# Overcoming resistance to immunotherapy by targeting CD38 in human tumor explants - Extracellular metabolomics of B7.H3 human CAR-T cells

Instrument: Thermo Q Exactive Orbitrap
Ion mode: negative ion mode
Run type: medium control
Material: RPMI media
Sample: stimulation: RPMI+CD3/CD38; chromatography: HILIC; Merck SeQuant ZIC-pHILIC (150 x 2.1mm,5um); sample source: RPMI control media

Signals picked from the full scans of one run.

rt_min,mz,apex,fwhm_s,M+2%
11.34,201.135,7.5e5,16,-
11.34,156.030,6.8e5,14,-
11.34,346.947,5.8e5,28,-
11.34,220.976,5.8e5,12,-
11.34,231.109,5.6e5,12,-
11.34,119.035,4.0e5,41,-
11.36,108.045,5.3e5,118,-
11.36,321.046,4.6e5,14,-
11.36,313.020,4.2e5,12,-
11.36,118.051,3.3e5,101,-
11.38,363.037,6.5e5,17,-
11.41,136.040,4.9e5,26,-
11.41,387.969,3.1e5,20,-
11.43,267.035,3.5e5,13,-
11.43,179.019,3.3e5,14,-
11.43,255.014,2.7e5,13,-
11.45,348.955,3.0e5,31,-
11.47,388.965,1.4e6,21,-
11.47,201.051,7.6e5,9,-
11.47,425.080,7.0e5,12,-
11.47,293.051,5.8e5,25,-
11.47,247.045,4.4e5,10,-
11.47,249.061,3.5e5,13,-
11.49,239.003,1.0e6,34,-
11.49,580.258,5.2e5,68,-
11.49,432.091,4.1e5,10,-
11.51,204.999,7.4e5,18,-
11.51,316.981,3.8e5,23,-
11.51,665.215,3.0e5,20,-
11.53,341.072,8.0e5,12,-
11.53,334.046,7.9e5,13,-
11.53,275.040,7.2e5,20,-
11.53,275.088,4.1e5,10,-
11.53,258.920,4.0e5,44,-
11.53,523.074,3.9e5,15,-
11.55,454.088,8.4e5,12,-
11.55,220.064,5.0e5,13,-
11.55,263.040,3.6e5,34,-
11.57,135.025,5.7e5,15,-
11.59,368.059,1.6e6,12,10
11.59,206.030,2.9e5,13,-
11.61,219.562,2.8e6,13,-
11.61,365.081,1.2e6,12,-
11.61,335.006,9.9e5,8,-
11.61,257.030,9.1e5,12,-
11.61,245.030,8.6e5,16,-
11.61,559.059,2.8e5,11,-
11.63,235.045,6.5e5,23,-
11.63,222.972,5.5e5,11,-
11.63,246.991,3.4e5,13,-
11.63,299.953,2.8e5,11,-
11.65,300.949,9.5e5,11,-
11.65,178.982,9.0e5,11,-
11.65,302.147,5.3e5,11,-
11.67,201.004,2.9e6,12,-
11.67,157.014,2.7e5,24,-
11.67,230.996,2.7e5,13,-
11.69,139.040,9.2e5,11,-
11.69,201.040,4.4e5,18,-
11.69,291.035,3.7e5,14,-
11.71,231.941,3.0e5,13,-
11.75,173.957,3.6e5,32,-
11.75,263.051,3.5e5,12,-
11.75,190.035,3.4e5,11,-
11.75,292.891,3.1e5,7,-
11.77,146.046,1.3e6,11,-
11.77,232.924,1.2e6,21,-
11.77,154.947,1.1e6,32,-
11.77,265.056,4.9e5,12,-
11.78,208.934,1.7e6,18,-
11.78,194.905,6.3e5,6,-
11.78,233.030,5.8e5,15,-
11.78,259.012,2.8e5,11,-
11.80,362.084,1.4e6,15,-
11.80,210.931,6.7e5,19,-
11.80,305.051,4.2e5,14,-
11.82,286.911,4.4e5,19,-
11.86,390.981,1.4e6,9,-
11.86,312.007,1.4e6,9,-
11.86,187.024,6.7e5,17,-
11.86,389.985,4.0e5,8,-
11.86,236.023,3.4e5,8,-
11.88,345.057,3.1e5,13,-
11.92,262.953,6.7e5,7,-
11.92,145.098,6.3e5,34,-
11.92,340.930,4.9e5,11,-
11.92,204.015,2.9e5,13,-
11.92,363.068,2.8e5,22,-
11.94,305.062,8.6e5,11,-
11.96,366.927,1.8e6,13,-
11.96,617.153,1.7e6,12,13
11.96,365.930,4.3e5,13,-
11.96,263.051,4.0e5,13,-
11.96,219.062,2.8e5,13,-
11.98,308.072,5.1e5,12,-
11.98,228.921,3.0e5,12,-
12.00,290.947,1.8e6,8,8
12.00,128.968,1.4e6,9,15
12.00,143.035,1.1e6,24,-
12.00,204.979,3.8e5,7,-
12.00,131.998,2.7e5,11,-
12.02,209.976,2.3e6,12,-
12.02,200.965,2.2e6,11,2
12.02,110.970,1.7e6,11,-
12.02,148.954,1.6e6,9,-
12.02,132.995,1.1e6,11,-
12.02,298.916,1.1e6,8,-
12.02,312.942,5.5e5,8,-
12.02,200.952,5.2e5,8,-
12.02,211.971,4.7e5,13,-
12.02,402.925,3.1e5,8,-
12.04,287.953,2.9e6,14,-
12.04,289.948,1.3e6,14,-
12.04,138.987,7.0e5,13,-
12.04,186.965,4.8e5,11,-
12.04,202.941,4.2e5,8,-
12.04,192.961,3.6e5,12,-
12.06,96.969,2.9e6,6,-
12.06,198.954,9.0e5,55,-
12.06,269.942,8.5e5,14,-
12.06,314.945,3.9e5,12,-
12.08,208.937,6.4e5,6,-
12.08,367.926,3.1e5,13,-
12.10,348.916,6.8e5,15,-
12.10,194.940,4.4e5,7,-
12.10,271.938,3.8e5,15,-
12.12,293.051,9.3e5,17,-
12.12,272.918,4.5e5,6,-
12.14,118.942,2.9e6,6,-
12.14,336.858,1.5e6,15,-
12.16,252.914,1.8e6,15,-
12.16,391.018,6.4e5,12,-
12.16,134.916,4.4e5,14,-
12.18,129.019,2.3e6,6,-
12.18,138.970,1.5e6,5,-
12.18,218.905,7.9e5,14,-
12.18,351.037,6.6e5,9,-
12.18,314.876,6.3e5,13,-
12.18,136.940,5.7e5,15,-
12.18,292.894,5.6e5,12,-
12.18,204.998,4.6e5,11,-
12.18,175.937,2.9e5,13,-
12.20,293.175,2.3e6,226,-
12.20,176.917,1.2e6,12,-
12.20,97.959,1.0e6,11,-
12.20,268.997,1.0e6,11,-
12.20,236.883,5.4e5,12,-
12.20,272.041,3.8e5,9,-
12.22,195.926,1.1e6,11,-
12.22,232.883,8.4e5,13,-
12.22,254.894,4.6e5,11,-
12.22,176.933,3.4e5,11,-
12.22,191.031,3.3e5,15,-
12.24,314.864,1.9e6,12,21
12.24,216.897,3.6e5,9,-
12.26,288.986,1.7e6,11,-
12.26,434.813,6.2e5,13,26
12.26,272.077,5.5e5,13,-
12.26,310.956,5.0e5,9,-
12.26,126.988,4.5e5,9,-
12.26,296.972,3.6e5,9,-
12.28,135.030,2.0e6,15,-
12.28,293.996,2.0e6,13,-
12.28,212.989,1.2e6,13,11
12.28,230.999,1.2e6,13,18
12.28,131.035,9.9e5,27,-
12.28,217.016,6.2e5,12,-
12.28,133.014,3.9e5,24,-
12.28,391.032,3.8e5,12,-
12.28,157.123,3.6e5,127,-
12.28,236.105,3.4e5,100,-
12.30,363.037,1.6e6,13,-
12.30,87.009,1.3e6,23,-
12.30,456.807,4.0e5,17,-
12.32,362.041,3.8e5,12,-
12.36,372.970,2.5e6,9,7
12.36,371.974,7.3e5,8,-
12.36,381.048,7.0e5,24,-
12.36,218.944,3.8e5,8,-
12.38,96.977,5.8e5,17,-
12.38,294.179,5.1e5,179,-
12.38,177.004,3.3e5,18,-
12.40,175.024,7.2e5,11,-
12.40,205.035,4.9e5,11,-
12.40,170.993,3.2e5,14,-
12.41,96.969,2.9e6,65,-
12.41,143.035,9.6e5,94,-
12.41,207.014,4.0e5,14,-
12.41,387.057,3.7e5,12,-
12.41,310.988,2.9e5,9,-
12.43,237.124,1.4e6,175,-
12.43,163.025,7.7e5,19,-
12.43,137.024,4.6e5,16,-
12.47,259.045,5.0e5,16,-
12.49,321.046,1.5e6,14,-
12.49,277.056,4.1e5,14,-
12.49,365.036,4.0e5,13,-
12.53,285.154,9.2e5,11,-
12.53,162.960,8.2e5,5,-
12.53,228.931,5.0e5,5,-
